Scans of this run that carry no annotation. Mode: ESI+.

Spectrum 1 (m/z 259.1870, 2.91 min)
86.0650=27.9%, 126.0704=2.9%, 128.0294=4.3%, 132.0288=2.7%, 132.0778=3.3%, 133.9663=3.1%, 144.9926=2.8%, 145.0175=3.6%, 146.0940=15.9%, 160.1116=100.0%, 165.0645=2.9%, 166.0629=3.7%, 169.1024=2.9%, 184.0064=3.5%, 185.1458=10.0%, 186.1517=2.9%, 191.0436=2.7%, 197.0493=3.7%, 202.1146=3.7%, 213.1427=6.0%, 214.0658=2.7%, 215.0773=2.7%, 219.0337=4.0%, 224.0640=2.8%, 225.0475=3.3%, 225.0980=2.8%, 226.0310=3.1%, 227.1328=2.9%, 235.0361=4.0%, 238.1007=4.3%, 243.0668=2.8%, 249.0645=2.9%, 251.0187=2.6%, 259.1873=27.6%

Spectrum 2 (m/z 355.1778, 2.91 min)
84.0491=8.7%, 85.0553=8.0%, 86.0654=48.2%, 123.0950=10.7%, 126.0659=9.5%, 130.0385=8.0%, 136.0499=10.6%, 145.0405=11.4%, 152.0470=9.5%, 159.0697=9.3%, 165.1064=11.6%, 166.0643=12.6%, 175.0621=8.3%, 180.0476=11.5%, 181.0732=8.4%, 184.0465=11.6%, 196.0768=100.0%, 197.0827=11.0%, 198.0623=7.6%, 199.1603=41.0%, 212.0765=9.7%, 227.1595=27.6%, 231.9787=8.7%, 245.1705=11.8%, 251.1238=11.2%, 269.0499=8.9%, 279.1505=11.6%, 290.0980=7.7%, 294.0920=8.1%, 308.1536=8.7%, 317.1279=9.2%, 339.1032=9.7%, 353.1108=7.8%, 353.1605=14.5%, 353.2043=9.5%, 355.1759=40.5%

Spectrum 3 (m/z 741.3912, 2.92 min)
721.4188=0.7%, 738.4389=1.2%, 741.3901=100.0%

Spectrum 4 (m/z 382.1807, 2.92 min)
83.0180=1.7%, 86.0654=3.2%, 89.0287=2.7%, 113.0303=0.9%, 120.0539=3.2%, 137.0334=1.2%, 166.0660=1.5%, 169.0577=0.8%, 176.0500=1.0%, 180.0799=2.2%, 181.0832=1.3%, 186.0689=1.1%, 203.0960=1.0%, 212.0524=0.8%, 216.0804=1.1%, 219.0897=1.6%, 219.1325=1.0%, 235.0496=1.0%, 238.0475=0.9%, 252.1106=1.2%, 256.1044=1.5%, 292.1089=0.9%, 294.1696=0.8%, 305.1531=1.3%, 305.1719=2.0%, 328.0463=0.9%, 362.1171=0.9%, 367.1622=0.9%, 375.2023=1.0%, 379.6742=1.3%, 380.1637=1.9%, 380.2377=1.4%, 382.1807=100.0%

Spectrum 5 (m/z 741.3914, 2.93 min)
89.0300=1.0%, 189.0355=0.5%, 737.4432=0.5%, 738.4342=0.5%, 739.2671=0.6%, 739.4275=0.6%, 741.3910=100.0%

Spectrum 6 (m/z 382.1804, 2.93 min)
89.0296=1.5%, 116.0436=1.6%, 120.0530=2.1%, 126.0625=1.1%, 135.0986=0.9%, 167.0693=1.3%, 180.0805=1.9%, 189.0262=1.3%, 190.0603=1.1%, 204.0652=1.0%, 226.1281=0.9%, 234.0636=1.0%, 252.1090=2.0%, 261.1225=0.9%, 263.0920=1.2%, 263.1221=1.1%, 266.1076=0.9%, 269.1191=1.0%, 272.0499=1.0%, 287.1687=0.9%, 294.1468=1.0%, 297.0529=1.0%, 305.1583=1.2%, 337.0701=1.0%, 347.1555=2.5%, 348.1470=1.0%, 366.1700=1.6%, 371.1909=1.5%, 375.1865=1.2%, 379.6825=1.4%, 380.1447=1.9%, 380.1908=3.2%, 380.2441=1.1%, 382.1798=100.0%

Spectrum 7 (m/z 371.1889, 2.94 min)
86.0645=29.9%, 87.0134=19.2%, 89.0284=100.0%, 99.0156=18.0%, 110.0385=23.7%, 111.0155=18.3%, 120.0546=23.7%, 129.0265=18.6%, 133.0632=37.7%, 140.0108=19.2%, 163.0531=24.8%, 164.0488=22.3%, 166.0668=29.0%, 168.0806=18.3%, 177.0820=37.7%, 180.0852=38.6%, 208.0828=30.2%, 209.0311=20.3%, 218.1032=20.8%, 230.0977=50.7%, 241.1409=19.2%, 252.1129=19.4%, 274.1193=29.6%, 305.1469=28.4%, 311.0804=23.1%, 327.1273=21.4%, 333.1658=22.3%, 349.1725=31.3%, 355.1673=18.6%, 360.7039=21.1%, 369.1540=30.4%, 369.1874=23.9%, 369.2275=38.9%

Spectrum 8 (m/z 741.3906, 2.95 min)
155.0478=1.1%, 156.0551=1.3%, 161.0374=1.0%, 169.0798=1.5%, 173.0743=1.5%, 197.0753=1.1%, 211.1369=1.0%, 228.1308=1.2%, 273.0858=1.1%, 279.1677=1.0%, 284.0870=1.3%, 305.0882=1.2%, 315.1528=1.2%, 337.1479=1.0%, 339.1104=1.4%, 356.1762=1.0%, 383.0415=1.4%, 384.1087=1.2%, 406.0640=1.2%, 413.2370=1.1%, 420.1545=1.1%, 444.6870=1.0%, 487.6933=1.4%, 508.2443=1.1%, 555.1256=1.2%, 603.6138=1.0%, 616.2155=1.2%, 623.6036=1.2%, 672.1317=1.0%, 716.6406=1.0%, 737.7651=1.0%, 738.2134=1.0%, 738.3289=1.4%, 739.2556=1.8%, 739.3143=1.0%, 741.3918=100.0%

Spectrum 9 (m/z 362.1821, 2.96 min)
87.0158=4.4%, 89.0298=4.3%, 127.0134=2.1%, 133.0624=1.8%, 137.0331=1.6%, 160.0542=1.8%, 180.0800=2.8%, 181.0400=1.7%, 183.0858=2.3%, 185.9563=1.8%, 196.0900=1.8%, 214.0492=1.5%, 240.0871=1.8%, 258.2299=1.6%, 268.1218=2.9%, 288.1247=3.1%, 298.1043=2.3%, 311.2609=1.5%, 325.0724=2.1%, 343.1376=1.6%, 344.1246=1.8%, 344.1814=1.8%, 346.7292=1.9%, 350.2262=1.5%, 351.1802=1.8%, 360.1329=2.4%, 360.1581=3.2%, 360.1966=4.1%, 362.1823=100.0%

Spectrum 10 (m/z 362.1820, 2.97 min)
83.0526=4.5%, 84.0478=4.2%, 86.0667=6.1%, 102.0269=4.4%, 119.0204=3.6%, 120.0543=4.6%, 123.0696=4.5%, 126.0673=4.2%, 162.1124=3.6%, 166.0758=4.2%, 171.1691=3.5%, 177.0662=3.5%, 178.0285=4.2%, 180.0835=7.9%, 193.0786=3.3%, 193.1128=4.9%, 201.0230=3.5%, 206.0595=4.0%, 214.0531=4.4%, 216.0051=4.0%, 216.0877=4.2%, 227.1605=3.7%, 229.1367=4.1%, 233.1453=3.4%, 234.1286=3.8%, 261.1440=4.5%, 268.0954=4.6%, 292.0442=3.6%, 328.1482=3.5%, 330.0766=3.4%, 343.0760=3.5%, 343.1731=6.3%, 360.1167=5.4%, 360.1652=12.4%, 360.2777=3.7%, 362.1818=100.0%

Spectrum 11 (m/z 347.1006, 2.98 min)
84.0521=3.3%, 86.0647=4.2%, 89.0294=3.4%, 116.0448=4.1%, 126.0642=3.6%, 136.0518=3.0%, 145.0405=4.1%, 145.0595=2.9%, 159.0976=6.4%, 161.0434=3.3%, 168.0498=3.3%, 173.1089=3.7%, 177.0914=3.1%, 180.0814=6.1%, 197.0836=3.7%, 201.0519=3.4%, 205.0666=4.4%, 244.0191=3.5%, 272.1544=4.0%, 273.0949=3.5%, 273.1880=2.9%, 284.1148=3.8%, 293.1028=4.6%, 293.1997=3.6%, 302.1338=3.6%, 303.1240=4.1%, 311.1180=4.9%, 320.1093=2.8%, 327.1129=4.4%, 328.0755=2.8%, 328.1053=6.4%, 328.1425=5.2%, 329.1526=4.2%, 345.1112=6.2%, 345.1820=5.7%, 347.1012=100.0%

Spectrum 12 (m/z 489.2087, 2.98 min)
86.0641=39.4%, 123.0560=28.3%, 159.0681=20.5%, 169.0708=20.2%, 171.1015=22.5%, 180.0794=28.0%, 188.0943=22.8%, 201.0765=24.4%, 211.0657=25.1%, 215.0830=31.3%, 216.0904=20.5%, 218.0743=20.5%, 225.1070=24.4%, 236.0602=24.1%, 248.1019=21.8%, 259.0957=30.9%, 263.1315=47.2%, 293.1878=28.7%, 299.1282=25.7%, 300.1629=22.5%, 314.1532=26.7%, 347.1595=23.1%, 364.1145=21.2%, 381.1649=36.5%, 408.1978=24.1%, 411.1714=43.3%, 430.1717=21.2%, 471.1964=42.7%, 481.2276=24.4%, 486.2193=45.6%, 486.2711=24.4%, 487.1403=20.8%, 487.1832=21.8%, 487.2300=49.2%, 487.3097=22.8%, 489.2131=100.0%

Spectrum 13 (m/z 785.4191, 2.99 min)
89.0301=0.8%, 133.0615=0.7%, 180.0799=0.9%, 200.0864=0.6%, 781.4694=2.4%, 782.4697=1.9%, 783.4661=0.6%, 785.4175=100.0%

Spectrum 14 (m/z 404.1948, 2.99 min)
86.0667=1.0%, 87.0106=1.1%, 89.0291=9.6%, 99.0125=1.0%, 116.0458=1.7%, 132.0847=1.0%, 133.0619=4.9%, 166.0724=1.1%, 180.0829=2.5%, 186.0677=2.1%, 208.0862=1.5%, 209.0785=1.2%, 230.0974=2.3%, 251.0751=0.9%, 252.1154=1.0%, 254.1346=1.4%, 289.1381=1.1%, 291.1181=0.9%, 314.1741=1.0%, 340.1705=1.2%, 342.1217=0.9%, 347.1653=1.2%, 367.1085=0.9%, 372.0363=1.1%, 388.1657=0.9%, 393.2007=4.0%, 393.7096=2.1%, 394.2086=2.0%, 401.6833=1.4%, 402.1218=1.3%, 402.1944=3.2%, 404.1950=100.0%

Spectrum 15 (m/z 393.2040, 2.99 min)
83.0175=5.8%, 84.0507=6.8%, 86.0672=11.7%, 87.0130=18.4%, 89.0293=100.0%, 99.0160=10.8%, 111.0153=10.5%, 116.0455=13.5%, 121.0572=7.1%, 129.0772=6.9%, 133.0637=20.9%, 151.0554=7.0%, 176.0937=6.1%, 180.0802=6.3%, 199.0644=7.0%, 208.0798=17.6%, 218.0945=8.6%, 219.1086=9.0%, 226.1038=6.1%, 230.0971=13.7%, 248.1159=6.1%, 252.1065=9.7%, 261.1133=13.3%, 274.1282=6.3%, 277.0892=7.4%, 305.1491=8.4%, 331.1569=6.7%, 333.1416=7.2%, 347.1637=9.4%, 349.1736=15.6%, 351.0830=7.2%, 376.1863=6.8%, 382.2134=9.9%, 391.1166=7.0%, 391.1714=17.2%, 393.2026=25.0%

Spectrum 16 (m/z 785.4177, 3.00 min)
89.0302=1.8%, 136.0505=1.1%, 180.0789=1.4%, 215.1279=1.0%, 221.0540=1.2%, 229.0964=1.0%, 244.0753=1.0%, 245.0837=0.9%, 262.1234=1.0%, 271.0981=0.9%, 305.1697=1.1%, 334.1220=0.9%, 336.1280=1.7%, 341.0700=1.0%, 343.1150=1.1%, 369.1729=1.3%, 374.2471=0.9%, 398.1790=0.9%, 404.0620=0.9%, 408.0475=1.1%, 411.2574=1.0%, 443.0597=1.0%, 443.2520=0.9%, 456.2016=0.9%, 475.2482=1.5%, 497.1468=0.9%, 499.1832=1.3%, 569.2168=0.9%, 734.8259=1.0%, 757.1292=0.9%, 764.4253=1.7%, 775.2434=1.3%, 781.4677=4.3%, 782.4750=4.2%, 783.4763=1.1%, 785.4180=100.0%

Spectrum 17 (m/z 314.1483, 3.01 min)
83.0532=27.0%, 121.0480=5.7%, 122.0002=7.4%, 126.0651=100.0%, 127.0706=14.4%, 145.0462=5.6%, 168.0800=7.1%, 174.0394=8.0%, 177.0339=17.1%, 177.0781=5.2%, 185.0833=8.6%, 186.0927=10.4%, 194.0999=11.7%, 196.1169=8.0%, 208.1130=8.7%, 209.0467=5.0%, 224.0603=13.5%, 224.1017=7.5%, 227.0592=5.6%, 230.1402=5.4%, 235.0748=5.5%, 236.1173=10.7%, 241.0799=5.1%, 246.0112=5.6%, 250.1318=24.5%, 251.1051=5.4%, 253.0546=7.4%, 255.1396=7.3%, 270.0948=5.0%, 271.0911=5.2%, 278.1243=39.1%, 285.2865=5.4%, 293.0956=4.9%, 296.1390=25.9%, 297.1361=7.2%, 314.1476=59.3%

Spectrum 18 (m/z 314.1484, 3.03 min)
83.0536=22.5%, 86.0641=5.5%, 126.0653=79.1%, 133.0419=6.4%, 136.9979=4.1%, 146.0355=4.6%, 160.1111=3.9%, 166.0631=4.7%, 174.9888=3.2%, 177.0309=6.7%, 180.0810=7.0%, 185.0909=3.7%, 186.0904=5.9%, 194.0982=3.3%, 196.1055=7.4%, 214.1326=3.8%, 223.1362=3.7%, 224.1078=4.3%, 225.1056=4.3%, 236.1166=8.1%, 237.1188=5.6%, 247.0755=3.3%, 250.1267=6.1%, 262.1015=4.1%, 266.7854=3.4%, 278.1253=37.7%, 279.1306=7.9%, 293.1469=7.1%, 296.1408=30.0%, 297.0689=5.8%, 297.1314=8.5%, 299.1314=3.7%, 312.1219=3.5%, 312.1690=3.9%, 312.2138=3.7%, 314.1479=100.0%

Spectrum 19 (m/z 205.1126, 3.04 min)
104.0295=7.0%, 113.0704=6.6%, 128.0639=7.0%, 133.0128=6.6%, 145.0367=3.8%, 149.0325=8.8%, 150.9255=3.2%, 153.0675=5.8%, 157.0007=7.0%, 158.0833=4.6%, 161.0396=16.2%, 162.0769=7.4%, 162.1026=6.4%, 163.0177=7.6%, 163.0466=8.4%, 168.0539=10.2%, 174.0478=6.4%, 176.0195=5.8%, 178.0950=6.6%, 180.0022=11.0%, 184.0184=10.2%, 186.0702=8.6%, 205.1115=100.0%

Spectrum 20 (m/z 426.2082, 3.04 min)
86.0669=1.7%, 89.0287=4.1%, 121.0615=1.1%, 133.0606=4.3%, 134.0698=1.5%, 156.0558=1.8%, 173.0632=1.4%, 177.0907=1.0%, 180.0830=4.1%, 194.0907=1.1%, 196.0811=2.2%, 230.1007=3.7%, 233.0494=1.3%, 252.1107=1.1%, 271.1473=1.3%, 274.1276=1.6%, 303.1627=1.0%, 335.1962=1.1%, 393.2085=1.6%, 415.2150=3.7%, 415.7220=3.4%, 416.2150=1.2%, 416.7211=1.2%, 423.7000=4.1%, 424.1022=1.0%, 424.1972=4.0%, 426.2088=100.0%

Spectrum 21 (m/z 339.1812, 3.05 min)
83.0543=3.0%, 86.0644=2.6%, 124.0498=4.6%, 126.0633=10.6%, 136.0501=24.2%, 137.0545=6.1%, 138.0657=3.4%, 139.0142=1.8%, 149.0340=2.1%, 150.0301=3.4%, 152.0463=6.4%, 156.0792=2.8%, 164.0500=49.5%, 165.0538=7.1%, 168.0827=2.4%, 180.0805=4.3%, 182.0610=100.0%, 183.0658=10.8%, 184.0780=3.7%, 189.0253=1.7%, 206.0759=2.3%, 209.0481=2.3%, 210.0631=2.1%, 216.1241=2.1%, 266.1472=2.4%, 272.1165=2.4%, 289.1422=10.4%, 290.1461=2.3%, 304.1743=3.8%, 307.1584=3.2%, 308.1611=2.0%, 319.0971=1.8%, 321.1716=4.8%, 329.1462=1.7%, 337.1469=2.5%, 339.1797=8.1%

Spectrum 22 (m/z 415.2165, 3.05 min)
86.0651=17.7%, 87.0141=34.4%, 89.0298=100.0%, 99.0119=18.0%, 111.0147=11.6%, 113.0288=10.4%, 133.0618=63.7%, 134.0617=14.2%, 136.0504=24.4%, 137.0354=14.7%, 138.0640=13.2%, 144.0528=16.4%, 170.0364=15.4%, 173.9972=10.7%, 174.0708=11.6%, 177.0895=22.2%, 180.0820=21.2%, 208.0825=22.9%, 219.1079=17.4%, 230.0965=26.1%, 240.0959=11.0%, 241.1292=14.1%, 265.1172=10.9%, 281.0938=11.5%, 284.1259=11.0%, 293.1379=12.8%, 375.1890=15.0%, 391.1839=29.3%, 393.1991=20.9%, 404.7279=11.5%, 413.1410=19.4%, 413.2017=21.3%, 413.3039=11.9%, 415.2175=31.6%

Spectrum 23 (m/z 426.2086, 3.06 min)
86.0674=2.1%, 89.0302=5.1%, 99.0152=1.1%, 111.0159=1.2%, 120.0541=1.1%, 133.0614=3.6%, 141.0430=1.1%, 144.9917=1.1%, 155.0491=1.3%, 164.0530=1.5%, 177.0926=1.9%, 180.0799=1.3%, 245.0595=1.5%, 252.1117=2.3%, 274.1279=1.8%, 285.0496=1.5%, 296.1376=1.2%, 298.2026=1.1%, 303.1274=1.2%, 333.1133=1.0%, 335.1858=1.0%, 347.1609=1.5%, 393.2097=1.1%, 411.1915=1.5%, 415.1667=1.1%, 415.2171=4.6%, 415.7208=2.3%, 423.6991=3.6%, 424.1248=1.9%, 424.1961=4.2%, 424.2332=2.0%, 426.2086=100.0%

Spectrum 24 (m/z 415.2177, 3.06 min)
89.0295=83.0%, 99.0192=14.4%, 104.0267=16.1%, 111.0158=13.6%, 113.0336=12.1%, 116.0447=14.4%, 133.0612=100.0%, 149.0341=12.8%, 159.0711=14.2%, 166.0681=13.5%, 171.0508=13.3%, 175.0785=15.2%, 180.0814=33.5%, 197.0882=13.6%, 199.0784=19.2%, 208.0854=15.6%, 219.1079=12.8%, 221.1247=12.1%, 230.0969=25.7%, 252.1174=12.6%, 261.1282=13.1%, 274.1254=13.1%, 296.1358=13.5%, 301.1415=21.8%, 305.1486=18.3%, 331.1560=16.3%, 347.1628=19.2%, 375.2001=15.2%, 391.1907=22.0%, 393.2023=17.9%, 404.2131=12.9%, 413.2056=23.0%, 413.2476=22.9%, 413.2915=12.1%, 415.2168=50.7%

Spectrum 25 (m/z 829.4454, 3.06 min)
133.0609=1.1%, 136.0533=2.3%, 161.1145=1.3%, 167.0432=1.7%, 180.0832=1.5%, 203.0442=1.4%, 205.0775=1.6%, 220.0137=1.7%, 243.0969=1.1%, 285.1206=1.3%, 305.1709=1.7%, 312.1500=1.1%, 313.1256=1.1%, 321.1401=1.2%, 331.1083=1.1%, 349.1670=1.3%, 353.1536=1.1%, 373.0867=1.1%, 401.1597=1.1%, 412.1375=1.1%, 412.2110=1.9%, 487.1394=1.4%, 525.7224=1.4%, 532.2238=1.3%, 561.1022=1.2%, 608.2726=1.1%, 710.3889=1.2%, 712.6960=1.1%, 775.3469=1.2%, 782.2601=1.6%, 825.4941=3.5%, 826.3953=2.2%, 826.4879=2.1%, 826.5306=1.3%, 827.3694=1.5%, 829.4465=100.0%

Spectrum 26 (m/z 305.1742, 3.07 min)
95.0558=2.7%, 108.0535=5.1%, 110.0687=1.4%, 120.0536=5.6%, 121.0627=3.6%, 122.0697=1.3%, 124.0503=4.6%, 125.0523=1.0%, 126.0657=2.7%, 138.0669=12.0%, 139.0704=2.2%, 162.0687=2.3%, 166.0639=25.6%, 167.0692=3.6%, 168.0812=8.8%, 169.0861=1.4%, 172.0897=2.4%, 180.0819=100.0%, 181.0847=8.0%, 182.0951=1.3%, 186.1063=1.5%, 231.1080=1.3%, 245.1490=18.4%, 246.1498=2.4%, 287.1641=1.4%, 289.1032=1.3%, 303.1595=1.2%, 305.1739=64.6%

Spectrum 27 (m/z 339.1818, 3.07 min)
83.0538=8.7%, 86.0657=4.0%, 110.0434=2.6%, 122.0341=3.1%, 126.0673=7.8%, 136.0508=34.1%, 137.0544=5.3%, 138.0677=4.1%, 146.0365=2.2%, 151.0020=1.9%, 159.0898=2.0%, 164.0489=95.7%, 165.0522=12.3%, 180.0836=3.3%, 182.0606=100.0%, 183.0630=12.2%, 184.0637=1.9%, 184.0893=2.8%, 189.0535=2.1%, 192.0555=2.3%, 193.0653=2.6%, 197.0680=2.4%, 199.1287=1.9%, 203.0355=2.4%, 213.0637=1.9%, 214.0953=1.9%, 215.0901=3.0%, 263.0539=2.8%, 266.1497=3.5%, 289.1419=6.8%, 293.1716=2.8%, 295.1465=2.0%, 304.1671=2.0%, 307.1554=1.9%, 314.1868=2.2%, 337.1676=3.4%

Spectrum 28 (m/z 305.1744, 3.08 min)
83.0533=1.4%, 95.0558=5.4%, 108.0528=6.1%, 110.0702=1.1%, 120.0547=8.8%, 121.0623=4.2%, 124.0495=5.2%, 126.0682=2.4%, 138.0670=16.9%, 162.0701=3.1%, 166.0651=29.2%, 167.0703=3.8%, 168.0801=5.0%, 172.0929=1.2%, 180.0815=100.0%, 181.0850=10.6%, 182.0880=1.4%, 217.1510=1.2%, 245.1503=19.4%, 246.1527=3.9%, 287.1610=1.9%, 305.1738=61.3%

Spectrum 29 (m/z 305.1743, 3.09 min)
95.0562=3.1%, 108.0534=5.7%, 110.0678=1.3%, 120.0543=5.0%, 121.0609=2.2%, 122.0703=2.3%, 124.0496=7.2%, 126.0652=1.5%, 138.0674=14.7%, 139.0701=1.8%, 150.0685=1.0%, 162.0686=2.1%, 166.0643=26.9%, 167.0701=3.4%, 168.0804=5.6%, 180.0816=100.0%, 181.0861=8.0%, 182.0898=1.0%, 232.1400=1.2%, 245.1494=15.9%, 246.1506=3.1%, 287.1632=1.7%, 305.1747=50.8%

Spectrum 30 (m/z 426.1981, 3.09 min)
120.0556=1.6%, 126.0663=2.3%, 138.0675=2.0%, 180.0817=100.0%, 181.0857=11.2%, 182.0842=1.1%, 305.1749=35.4%, 306.1803=6.2%, 424.1682=1.4%, 426.1984=1.3%

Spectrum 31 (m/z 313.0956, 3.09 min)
110.0414=5.5%, 120.0597=5.1%, 123.0172=6.2%, 124.0594=6.3%, 126.0692=12.6%, 163.0908=6.0%, 173.0398=5.4%, 176.0443=5.2%, 178.0465=7.6%, 179.0592=7.0%, 180.0820=12.7%, 181.0804=5.7%, 183.0877=5.7%, 193.0773=6.8%, 203.0757=9.6%, 207.0653=12.1%, 210.0479=6.5%, 213.1217=12.6%, 217.0746=8.6%, 221.0772=17.9%, 225.0737=27.2%, 234.0474=6.2%, 249.0752=43.3%, 249.1089=7.6%, 250.0819=5.4%, 266.1685=5.2%, 267.0906=63.0%, 268.0866=12.0%, 277.0678=6.9%, 278.0780=6.1%, 279.0725=10.7%, 295.0870=100.0%, 296.0899=53.7%, 297.1194=5.6%, 311.1485=16.3%, 313.0958=10.7%

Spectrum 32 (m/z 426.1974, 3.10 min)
83.0543=1.2%, 86.0668=1.4%, 87.0153=3.3%, 89.0297=6.0%, 99.0171=1.4%, 111.0177=1.3%, 120.0528=1.7%, 121.0595=2.3%, 126.0629=1.6%, 133.0618=3.3%, 136.0842=1.0%, 138.0658=2.9%, 144.0557=2.5%, 168.0788=1.2%, 177.0927=1.5%, 180.0817=100.0%, 181.0847=11.4%, 199.0781=1.1%, 241.1214=2.3%, 263.1327=1.0%, 285.1506=2.0%, 299.0956=1.1%, 305.1742=40.8%, 306.1788=6.7%, 424.1905=2.1%

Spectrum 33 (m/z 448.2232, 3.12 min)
89.0299=5.7%, 133.0606=12.8%, 137.0346=3.2%, 138.0681=2.4%, 152.0471=2.4%, 164.0836=4.4%, 180.0821=13.5%, 183.0540=2.7%, 213.0688=2.6%, 257.0604=2.6%, 275.1589=3.4%, 296.1396=2.4%, 302.1461=3.1%, 305.1723=3.0%, 306.1753=2.4%, 308.1005=5.0%, 327.1534=3.9%, 329.1283=2.5%, 353.2275=2.7%, 361.1287=3.6%, 391.1940=2.6%, 407.2042=2.4%, 415.2260=3.6%, 421.1677=2.4%, 437.2344=4.9%, 437.7333=2.9%, 445.2195=6.3%, 445.2463=3.9%, 445.7114=3.9%, 446.2139=7.1%, 446.2495=3.2%, 446.3176=16.7%, 446.7192=2.8%, 448.2233=100.0%

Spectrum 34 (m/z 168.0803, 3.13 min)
84.9283=65.7%, 85.9357=4.0%, 86.9341=5.2%, 93.0257=2.9%, 102.9417=4.6%, 107.0411=4.4%, 108.0529=69.4%, 109.0559=3.8%, 117.0094=5.3%, 120.9706=4.2%, 125.0482=3.0%, 125.9591=16.5%, 130.9782=5.8%, 143.9706=4.3%, 148.9888=4.9%, 150.0696=8.1%, 150.9937=4.2%, 156.0369=7.7%, 168.0805=100.0%

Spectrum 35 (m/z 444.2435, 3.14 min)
86.0632=3.9%, 124.0511=11.3%, 134.0343=4.6%, 138.0675=3.3%, 141.0428=4.7%, 150.0313=5.8%, 150.0691=4.4%, 152.0493=10.1%, 154.0711=9.0%, 156.0663=3.5%, 165.0505=3.4%, 166.0652=9.2%, 168.0813=6.4%, 173.1104=4.0%, 180.0820=18.3%, 224.0901=3.9%, 227.1013=11.0%, 228.1043=5.0%, 229.1164=6.3%, 241.1206=8.5%, 242.0998=4.5%, 283.1274=3.2%, 293.1775=9.4%, 299.1298=5.3%, 301.1419=52.5%, 302.1461=9.7%, 317.1413=15.3%, 318.1413=6.9%, 361.1346=6.4%, 415.2096=5.5%, 426.2333=6.0%, 427.2197=4.3%, 430.3227=3.2%, 437.2254=3.6%, 442.2322=7.9%, 444.2449=100.0%

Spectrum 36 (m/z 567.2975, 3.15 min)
86.0662=10.3%, 89.0288=16.9%, 130.0387=5.6%, 133.0603=16.0%, 165.0369=5.8%, 177.0913=10.6%, 180.0819=15.7%, 189.0195=5.9%, 209.0897=6.1%, 212.0812=4.8%, 217.0846=7.3%, 233.0567=6.1%, 261.1157=5.3%, 263.1188=5.2%, 277.0816=6.1%, 305.1452=11.4%, 320.1371=4.6%, 349.1791=6.3%, 390.1396=5.9%, 393.1998=4.9%, 438.2515=5.2%, 481.2659=5.8%, 481.7597=5.0%, 491.2066=4.8%, 499.0243=5.0%, 546.2502=4.8%, 547.2728=5.7%, 556.3081=15.0%, 556.8043=13.9%, 564.2864=32.5%, 564.7946=21.3%, 565.2121=6.2%, 565.2917=12.6%, 565.3234=9.5%, 565.3719=5.5%, 567.2975=100.0%

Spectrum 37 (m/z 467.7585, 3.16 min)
84.0491=31.9%, 87.0133=17.7%, 89.0297=100.0%, 120.0538=27.0%, 130.0400=17.0%, 133.0620=47.7%, 136.0530=20.0%, 156.0544=44.9%, 161.0365=15.8%, 173.1102=17.4%, 177.0882=15.3%, 180.0800=27.4%, 209.0906=15.8%, 221.1242=16.3%, 230.0828=17.7%, 230.0923=23.0%, 252.1118=44.7%, 272.1544=15.8%, 296.1376=26.3%, 299.1266=28.8%, 302.1017=16.1%, 318.1490=18.1%, 347.1652=17.7%, 375.2050=25.3%, 387.1861=15.8%, 408.1718=16.1%, 424.1269=17.4%, 435.2085=20.5%, 450.1764=16.3%, 459.2442=72.3%, 459.7461=45.6%, 460.2462=33.5%, 465.2001=17.4%, 466.2413=17.4%

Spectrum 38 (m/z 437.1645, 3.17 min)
86.0659=2.0%, 89.0302=4.0%, 120.0544=3.4%, 164.0498=1.8%, 177.0914=2.6%, 180.0799=4.6%, 201.1076=2.2%, 227.1153=1.7%, 258.0966=1.7%, 262.0446=2.2%, 272.1473=2.0%, 303.1599=2.5%, 304.0844=2.1%, 305.1766=2.3%, 306.0374=3.5%, 316.0491=2.0%, 318.0394=4.5%, 319.0434=3.5%, 321.0633=3.6%, 329.1633=2.4%, 348.0725=2.4%, 349.0625=9.7%, 350.0670=2.3%, 362.0600=3.4%, 363.0543=1.7%, 366.0892=2.4%, 378.0905=40.8%, 379.0913=10.4%, 397.1575=2.9%, 417.1437=2.2%, 420.1402=25.0%, 421.1371=11.6%, 427.1318=1.7%, 435.1943=3.2%, 435.2345=2.8%, 437.1653=100.0%

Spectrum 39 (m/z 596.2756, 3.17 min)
120.0534=3.3%, 133.0592=3.1%, 136.0535=2.2%, 151.0163=3.5%, 159.0671=2.6%, 164.0487=2.9%, 166.0689=2.6%, 168.0371=2.6%, 180.0827=7.3%, 188.0314=3.6%, 200.0307=4.5%, 212.0854=2.6%, 214.0447=2.9%, 226.1034=2.3%, 228.0626=3.9%, 256.0558=2.7%, 258.0974=3.7%, 272.1189=2.2%, 274.0758=4.2%, 290.1196=4.0%, 292.0845=100.0%, 293.0867=11.5%, 293.1718=3.0%, 294.0826=3.9%, 302.0663=2.9%, 345.1707=4.8%, 452.1717=2.3%, 470.1808=11.5%, 470.2679=2.8%, 472.2481=3.2%, 575.2772=4.7%, 593.3356=3.4%, 594.2006=2.4%, 594.2497=3.6%, 594.3255=3.8%, 596.2756=11.8%

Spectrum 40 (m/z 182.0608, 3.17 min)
74.9773=5.7%, 95.9423=3.7%, 97.9382=21.6%, 110.9843=6.9%, 112.9376=5.7%, 113.9422=4.3%, 116.9025=3.7%, 119.0205=5.3%, 119.0524=7.2%, 121.0570=4.2%, 121.0769=5.2%, 122.0335=4.3%, 122.9485=5.7%, 123.0522=5.5%, 127.0155=5.2%, 128.0257=6.5%, 136.0515=27.9%, 137.0797=7.0%, 141.9361=16.6%, 149.0327=6.2%, 150.9333=6.4%, 157.9498=4.8%, 157.9650=7.2%, 159.0426=8.0%, 159.9381=5.0%, 164.0481=100.0%, 165.0648=5.0%, 182.0626=34.8%

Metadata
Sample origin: Homo sapiens
Instrument: maXis
Run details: treatment: storage in 100% ethanol; material: feces on swab
Data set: 20200205 FecalKit LCMS Evaluation
